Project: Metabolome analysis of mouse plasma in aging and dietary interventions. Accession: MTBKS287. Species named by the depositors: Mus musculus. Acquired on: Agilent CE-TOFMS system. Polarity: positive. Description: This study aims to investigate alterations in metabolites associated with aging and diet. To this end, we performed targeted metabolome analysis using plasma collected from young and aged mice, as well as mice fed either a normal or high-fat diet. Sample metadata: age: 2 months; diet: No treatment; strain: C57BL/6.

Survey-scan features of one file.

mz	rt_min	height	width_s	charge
97.171	29.71	4.7e3	83	-
267.235	29.71	2.3e3	9	-
116.996	29.74	5.5e3	18	-
135.028	29.74	3.5e3	5	-
66.019	29.75	8.8e3	7	-
425.212	29.75	6.6e3	4	-
66.813	29.76	3.7e3	7	-
297.245	29.76	2.7e3	8	-
197.224	29.76	2.4e3	12	-
267.228	29.77	2.4e3	13	-
66.409	29.80	5.8e3	5	-
385.298	29.85	2.4e3	11	1
425.219	29.86	6.6e3	22	-
67.550	29.86	2.2e3	10	-
67.285	29.87	2.7e3	5	-
66.296	29.88	7.2e3	5	-
66.512	29.88	5.3e3	5	-
66.912	29.88	3.3e3	4	-
101.013	29.89	2.2e3	8	-
162.995	29.90	3.9e3	13	-
107.069	29.90	3.6e3	7	-
117.010	29.95	2.9e3	3	-
83.149	29.95	2.6e3	37	-
68.023	29.96	4.2e3	3	-
162.990	29.97	4.4e3	23	-
67.238	29.98	3.0e3	5	-
101.009	29.98	2.4e3	4	-
137.032	29.98	2.2e3	47	-
66.503	29.99	5.3e3	6	-
183.211	29.99	2.7e3	707	-
67.598	30.00	2.2e3	7	-
68.021	30.03	4.1e3	9	-
67.025	30.03	3.3e3	6	-
64.980	30.03	2.6e3	4	-
129.033	30.06	7.3e3	67	-
68.072	30.08	2.5e3	7	-
68.068	30.09	2.7e3	8	-
66.597	30.10	4.5e3	8	-
251.073	30.10	3.3e3	1636	-
66.992	30.11	3.1e3	6	-
153.035	30.13	7.6e3	43	-
64.017	30.15	3.3e3	138	-
267.234	30.15	2.2e3	9	-
64.839	30.15	2.2e3	3	-
66.540	30.18	4.9e3	10	-
67.289	30.18	2.7e3	7	-
101.013	30.18	2.6e3	6	-
93.050	30.20	3.6e3	33	-
297.239	30.21	2.8e3	15	-
425.219	30.24	6.8e3	14	-
116.986	30.24	4.4e3	7	-
66.728	30.24	4.1e3	8	-
64.918	30.24	2.3e3	8	-
67.526	30.24	2.2e3	5	-
66.879	30.25	3.5e3	13	-
66.700	30.27	4.3e3	5	-
97.172	30.28	4.1e3	29	-
68.020	30.28	3.8e3	8	-
67.247	30.28	3.0e3	9	-
97.203	30.29	2.5e3	4	-
68.075	30.31	2.5e3	7	-
197.229	30.31	2.3e3	67	-
67.276	30.33	2.8e3	5	-
67.427	30.35	2.4e3	4	-
164.984	30.35	2.3e3	47	-
116.986	30.37	4.2e3	3	-
66.823	30.37	3.7e3	7	-
65.991	30.38	9.1e3	6	-
66.502	30.40	5.2e3	9	-
67.257	30.40	2.8e3	7	-
116.996	30.41	5.1e3	9	-
297.245	30.43	2.9e3	23	-
64.886	30.43	2.3e3	5	-
66.597	30.44	4.8e3	5	-
97.211	30.46	2.5e3	6	-
67.470	30.46	2.3e3	7	-
67.295	30.47	2.6e3	9	-
66.024	30.48	8.9e3	11	-
195.025	30.48	2.2e3	21	-
162.991	30.49	4.3e3	19	-
68.018	30.49	3.9e3	9	-
165.063	30.51	7.5e3	131	1
152.047	30.51	3.4e3	979	-
66.620	30.53	4.8e3	5	-
67.314	30.53	2.7e3	9	-
87.081	30.54	2.6e3	21	-
67.399	30.54	2.4e3	7	-
66.230	30.56	8.6e3	16	-
83.149	30.56	2.6e3	21	-
87.077	30.56	2.3e3	9	-
66.437	30.58	5.8e3	8	-
297.245	30.58	2.5e3	8	-
116.986	30.63	5.0e3	5	-
165.015	30.63	2.5e3	24	-
68.997	30.64	5.7e3	125	-
267.228	30.64	2.3e3	3	-
93.051	30.66	3.4e3	15	-
67.432	30.66	2.6e3	4	-
84.077	30.66	2.3e3	81	-
101.009	30.67	2.2e3	7	-
66.568	30.68	4.7e3	5	-
67.021	30.68	3.3e3	7	-
101.013	30.68	2.3e3	12	-
135.028	30.73	3.4e3	64	-
66.029	30.74	8.8e3	10	-
425.220	30.74	6.9e3	28	-
182.033	30.74	3.4e3	11	-
377.330	30.76	3.3e3	767	-
183.216	30.76	2.3e3	7	-
68.021	30.77	4.3e3	16	-
67.025	30.77	3.2e3	3	-
67.318	30.77	2.8e3	7	-
64.951	30.77	2.3e3	5	-
87.080	30.79	2.7e3	27	-
51.106	30.79	2.4e3	71	-
162.991	30.80	5.7e3	7	-
66.493	30.80	5.3e3	5	-
66.559	30.80	5.0e3	5	-
84.962	30.80	3.2e3	43	-
153.035	30.81	7.0e3	8	-
125.039	30.83	3.2e3	385	-
67.408	30.84	2.5e3	3	-
66.691	30.85	4.3e3	9	-
429.319	30.85	2.4e3	207	-
93.053	30.86	3.5e3	7	-
64.895	30.86	2.3e3	5	-
116.996	30.88	4.6e3	8	-
97.172	30.89	4.9e3	37	-
135.023	30.89	2.8e3	5	-
129.029	30.93	8.6e3	31	-
66.277	30.93	7.5e3	4	-
66.418	30.93	5.9e3	7	-
67.498	30.93	2.4e3	5	-
152.130	30.94	3.2e3	1553	-
197.229	30.94	2.4e3	20	-
67.309	30.96	2.8e3	7	-
66.761	30.97	4.0e3	5	-
66.526	30.98	5.1e3	8	-
66.672	31.01	4.4e3	10	-
183.211	31.01	2.6e3	130	-
153.031	31.04	7.8e3	13	-
219.055	31.04	6.1e3	903	-
162.990	31.04	5.5e3	11	-
84.962	31.04	3.7e3	19	-
297.239	31.04	3.0e3	33	-
111.995	31.04	2.4e3	15	-
267.235	31.04	2.2e3	24	-
182.038	31.05	3.3e3	5	-
425.212	31.06	7.1e3	23	-
101.009	31.06	2.7e3	86	-
66.230	31.07	8.2e3	5	-
66.540	31.07	4.9e3	3	-
116.996	31.08	5.7e3	6	-
66.446	31.08	5.6e3	11	-
93.053	31.08	3.1e3	13	-
51.106	31.09	2.3e3	4	-
385.291	31.10	2.4e3	27	-
66.028	31.13	8.6e3	6	-
66.587	31.18	4.7e3	8	-
93.049	31.19	3.8e3	5	-
297.245	31.19	2.5e3	10	-
165.014	31.19	2.5e3	9	-
164.984	31.19	2.2e3	9	-
267.229	31.20	2.3e3	5	-
161.059	31.21	2.8e3	215	-
67.332	31.21	2.5e3	11	-
64.942	31.23	2.2e3	5	-
66.024	31.24	8.8e3	5	-
67.200	31.25	3.0e3	3	-
162.995	31.26	4.4e3	15	-
182.033	31.26	3.2e3	29	-
67.365	31.26	2.6e3	9	-
69.000	31.27	5.0e3	6	-
51.106	31.28	2.4e3	11	-
297.239	31.30	2.7e3	5	-
67.011	31.31	3.1e3	6	-
68.018	31.33	4.3e3	15	-
97.216	31.33	2.9e3	5	-
425.219	31.34	7.0e3	26	-
179.029	31.35	3.7e3	1551	-
135.024	31.35	3.5e3	8	-
66.983	31.35	3.2e3	6	-
64.020	31.35	3.2e3	10	-
116.991	31.36	7.0e3	5	-
69.059	31.39	6.1e3	5	-
165.008	31.39	2.5e3	5	-
66.479	31.46	5.6e3	5	-
116.986	31.46	4.2e3	3	-
93.053	31.46	3.1e3	6	-
165.014	31.46	2.3e3	17	-
68.074	31.47	2.6e3	5	-
67.569	31.47	2.2e3	9	-
66.917	31.48	3.1e3	5	-
297.238	31.49	2.5e3	15	-
68.022	31.51	4.3e3	6	-
164.985	31.53	2.2e3	17	-
67.598	31.53	2.2e3	6	-
93.050	31.54	3.6e3	11	-
64.980	31.54	2.9e3	7	-
267.228	31.56	2.6e3	21	-
66.592	31.57	4.7e3	8	-
67.026	31.57	3.2e3	5	-
64.784	31.60	2.2e3	8	-
64.914	31.61	2.2e3	11	-
97.171	31.65	7.2e3	41	-
66.785	31.65	3.9e3	11	-
67.219	31.65	3.0e3	5	-
425.220	31.66	6.6e3	5	-
67.021	31.67	3.4e3	7	-
67.531	31.67	2.2e3	6	-
67.162	31.68	3.4e3	3	-
68.076	31.68	2.6e3	3	-
51.106	31.68	2.3e3	20	-
385.298	31.69	2.5e3	5	1
116.996	31.70	5.0e3	15	-
135.028	31.70	3.4e3	17	-
162.991	31.71	6.3e3	27	-
64.978	31.73	2.8e3	10	-
83.149	31.73	2.6e3	27	-
297.245	31.73	2.6e3	9	-
97.211	31.74	2.5e3	5	-
68.072	31.76	2.6e3	5	-
66.615	31.77	4.5e3	9	-
68.019	31.77	4.2e3	14	-
67.181	31.77	3.3e3	7	-
67.026	31.78	3.2e3	4	-
93.053	31.80	3.2e3	6	-
66.029	31.83	8.7e3	6	-
270.092	31.84	3.3e3	15	-
369.301	31.85	4.9e3	355	-
267.228	31.85	2.5e3	31	-
135.024	31.86	3.3e3	7	-
137.041	31.87	5.1e3	14	-
68.076	31.87	2.8e3	7	-
165.015	31.87	2.5e3	15	-
66.540	31.89	5.3e3	6	-
429.319	31.91	2.4e3	37	-
65.996	31.93	8.9e3	7	-
68.021	31.94	4.3e3	4	-
107.073	31.95	3.4e3	6	-
66.230	31.96	8.3e3	5	-
64.932	31.96	2.2e3	9	-
68.997	31.97	5.9e3	90	-
67.209	31.99	3.1e3	10	-
385.291	32.00	3.0e3	49	-
93.053	32.03	3.6e3	7	-
66.917	32.03	3.3e3	4	-
64.984	32.06	2.8e3	6	-
267.235	32.06	2.4e3	11	-
66.587	32.07	4.7e3	9	-
135.028	32.07	3.3e3	25	-
97.212	32.07	2.5e3	6	-
425.213	32.08	6.8e3	30	-
107.069	32.08	3.6e3	9	-
66.794	32.09	3.8e3	10	-
297.239	32.09	2.7e3	7	-
66.230	32.11	8.4e3	7	-
297.245	32.11	2.7e3	21	-
162.991	32.14	4.9e3	34	-
153.035	32.15	8.0e3	13	-
67.214	32.18	3.0e3	4	-
66.024	32.21	8.9e3	4	-
385.291	32.23	2.4e3	17	-
66.634	32.24	4.6e3	4	-
87.080	32.25	2.5e3	28	-
425.213	32.27	6.5e3	6	-
68.016	32.28	3.9e3	11	-
51.106	32.28	2.3e3	7	-
66.672	32.29	4.5e3	11	-
107.072	32.29	3.9e3	18	-
83.149	32.29	2.8e3	19	-
429.319	32.29	2.4e3	75	-
267.234	32.33	2.2e3	9	-
135.023	32.34	3.4e3	7	-
93.053	32.36	3.4e3	6	-
267.229	32.38	2.4e3	5	-
101.013	32.38	2.3e3	7	-
66.319	32.40	7.0e3	5	-
66.803	32.40	4.1e3	6	-
385.298	32.41	2.6e3	8	-
65.981	32.43	9.0e3	6	-
116.996	32.43	5.5e3	19	-
87.081	32.43	2.8e3	9	-
64.937	32.45	2.4e3	3	-
297.239	32.46	2.7e3	8	-
153.035	32.47	7.3e3	9	-
97.212	32.47	2.6e3	6	-
129.029	32.48	7.3e3	7	-
51.105	32.48	2.3e3	17	-
67.171	32.51	3.4e3	5	-
425.220	32.53	7.2e3	59	-
67.408	32.53	2.5e3	9	-
93.050	32.54	4.0e3	45	-
64.831	32.59	2.2e3	7	-
66.446	32.60	5.6e3	5	-
162.991	32.60	4.1e3	13	-
135.024	32.60	3.2e3	7	-
68.023	32.61	3.8e3	8	-
67.181	32.63	3.3e3	5	-
66.681	32.64	4.2e3	7	-
129.033	32.65	6.8e3	23	-
66.230	32.66	8.3e3	9	-
129.029	32.67	7.9e3	25	-
117.009	32.68	2.8e3	6	-
297.245	32.68	2.7e3	13	-
425.212	32.70	6.5e3	6	-
66.789	32.71	3.7e3	7	-
101.009	32.71	2.7e3	37	-
66.766	32.73	3.9e3	6	-
84.962	32.73	3.0e3	52	-
267.228	32.73	2.6e3	19	-
68.072	32.73	2.5e3	6	-
67.162	32.74	3.5e3	4	-
165.007	32.74	2.6e3	7	-
66.455	32.76	5.6e3	9	-
68.023	32.77	3.9e3	10	-
66.992	32.77	3.1e3	5	-
83.149	32.77	2.8e3	36	-
164.985	32.79	2.8e3	190	-
153.035	32.83	7.0e3	21	-
51.106	32.83	2.3e3	16	-
116.996	32.84	5.4e3	10	-
162.995	32.84	4.1e3	17	-
64.020	32.84	2.8e3	11	-
297.239	32.84	2.6e3	5	-
107.072	32.85	3.3e3	4	-
385.298	32.87	2.2e3	11	-
97.171	32.88	7.4e3	103	-
66.502	32.88	5.3e3	9	-
97.204	32.88	4.8e3	6	-
64.016	32.88	2.9e3	7	-
93.053	32.89	3.4e3	26	-
64.802	32.90	2.2e3	6	-
107.069	32.91	3.5e3	9	-
66.898	32.91	3.5e3	6	-
66.912	32.93	3.4e3	7	-
87.080	32.94	2.6e3	23	-
162.990	32.95	4.7e3	19	-
64.961	32.97	2.5e3	4	-
84.077	32.97	2.3e3	111	-
129.033	32.98	6.6e3	6	-
197.229	32.98	2.5e3	88	-
66.775	32.99	4.0e3	7	-
153.031	33.03	7.1e3	15	-
97.211	33.04	3.1e3	5	-
182.038	33.04	2.8e3	12	-
68.024	33.05	3.8e3	4	-
267.234	33.05	2.3e3	7	-
66.926	33.06	3.4e3	5	-
116.996	33.08	5.0e3	11	-
457.345	33.08	2.5e3	10	-
68.072	33.09	2.6e3	12	-
203.078	33.09	2.6e3	42	-
67.309	33.09	2.6e3	6	-
297.245	33.09	2.5e3	27	-
107.072	33.10	3.6e3	3	-
153.035	33.13	7.0e3	13	-
66.277	33.14	7.6e3	5	-
267.228	33.14	2.5e3	10	-
66.634	33.15	4.8e3	5	-
66.578	33.16	4.8e3	6	-
67.333	33.16	2.6e3	7	-
67.370	33.16	2.5e3	6	-
135.024	33.17	3.5e3	9	-
84.962	33.17	2.7e3	15	-
425.213	33.19	6.4e3	13	-
84.073	33.19	2.5e3	9	-
66.531	33.20	5.0e3	6	-
66.230	33.23	8.3e3	8	-
129.029	33.23	7.2e3	17	-
68.019	33.23	3.8e3	10	-
66.483	33.24	5.5e3	6	-
67.380	33.24	2.5e3	6	-
64.020	33.26	3.1e3	13	-
162.995	33.27	4.0e3	6	-
87.081	33.27	2.6e3	16	-
153.031	33.29	7.2e3	31	-
107.073	33.29	3.7e3	8	-
93.050	33.29	3.5e3	95	-
129.033	33.30	7.4e3	9	-
66.587	33.34	4.6e3	6	-
66.681	33.35	4.3e3	8	-
116.986	33.36	8.0e3	9	-
162.991	33.36	5.7e3	25	-
84.962	33.36	3.8e3	26	-
101.009	33.36	2.5e3	51	-
67.370	33.36	2.4e3	5	-
195.019	33.36	2.3e3	6	-
68.025	33.37	3.9e3	7	-
107.069	33.37	3.9e3	7	-
66.277	33.38	7.1e3	7	-
68.997	33.40	6.0e3	45	-
107.072	33.40	3.5e3	10	-
385.298	33.40	2.3e3	9	-
116.996	33.41	5.0e3	13	-
66.404	33.43	5.9e3	4	-
87.077	33.43	2.3e3	10	-
67.026	33.45	3.2e3	6	-
425.220	33.49	6.3e3	5	-
66.568	33.50	4.8e3	5	-
